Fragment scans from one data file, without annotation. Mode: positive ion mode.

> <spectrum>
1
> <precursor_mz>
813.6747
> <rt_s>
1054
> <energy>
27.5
mz	rel. int.
184.0730	1000
86.0962	138
185.0766	132
124.9996	62
186.0774	38
60.0809	29
//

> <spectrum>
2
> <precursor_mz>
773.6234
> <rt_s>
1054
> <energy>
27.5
mz	rel. int.
184.0730	1000
86.0962	123
185.0766	108
239.0945	79
124.9996	52
225.0425	39
60.0809	30
167.0551	29
240.0951	26
299.0611	26
//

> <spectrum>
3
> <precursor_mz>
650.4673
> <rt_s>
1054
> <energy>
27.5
mz	rel. int.
650.4669	1000
265.2714	423
57.0701	404
264.2682	342
148.1199	335
147.1165	333
292.1173	241
293.1197	189
349.1835	158
266.2748	157
443.2976	148
236.0550	137
237.0583	123
58.0734	117
//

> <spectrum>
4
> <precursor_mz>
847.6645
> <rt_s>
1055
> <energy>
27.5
mz	rel. int.
184.0730	1000
86.0962	143
124.9996	63
185.0764	44
60.0809	27
//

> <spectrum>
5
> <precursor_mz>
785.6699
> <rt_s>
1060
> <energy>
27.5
mz	rel. int.
184.0730	1000
86.0962	151
264.2681	113
265.2713	74
124.9996	53
146.9814	44
60.0809	26
//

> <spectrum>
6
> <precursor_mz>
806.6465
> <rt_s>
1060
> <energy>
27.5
mz	rel. int.
184.0731	1000
86.0962	168
124.9997	58
60.0809	35
185.0765	24
57.0700	23
806.6391	20
//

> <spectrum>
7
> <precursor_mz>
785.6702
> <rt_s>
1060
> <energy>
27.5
mz	rel. int.
184.0730	1000
264.2681	157
86.0962	150
265.2714	93
124.9996	51
146.9814	50
60.0809	27
//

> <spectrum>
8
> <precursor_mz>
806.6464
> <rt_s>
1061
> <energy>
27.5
mz	rel. int.
184.0731	1000
86.0962	167
124.9996	69
60.0809	37
806.6405	28
57.0701	24
71.0854	24
185.0766	21
//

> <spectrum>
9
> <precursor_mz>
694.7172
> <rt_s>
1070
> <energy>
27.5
mz	rel. int.
102.1275	1000
60.0809	41
103.1307	28
60.0557	27
//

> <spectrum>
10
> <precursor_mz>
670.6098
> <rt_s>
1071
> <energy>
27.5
mz	rel. int.
670.6120	1000
//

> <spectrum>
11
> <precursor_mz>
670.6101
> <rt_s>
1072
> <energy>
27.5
mz	rel. int.
670.6159	1000
98.3430	468
//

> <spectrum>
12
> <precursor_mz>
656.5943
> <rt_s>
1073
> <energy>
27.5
mz	rel. int.
656.5938	1000
//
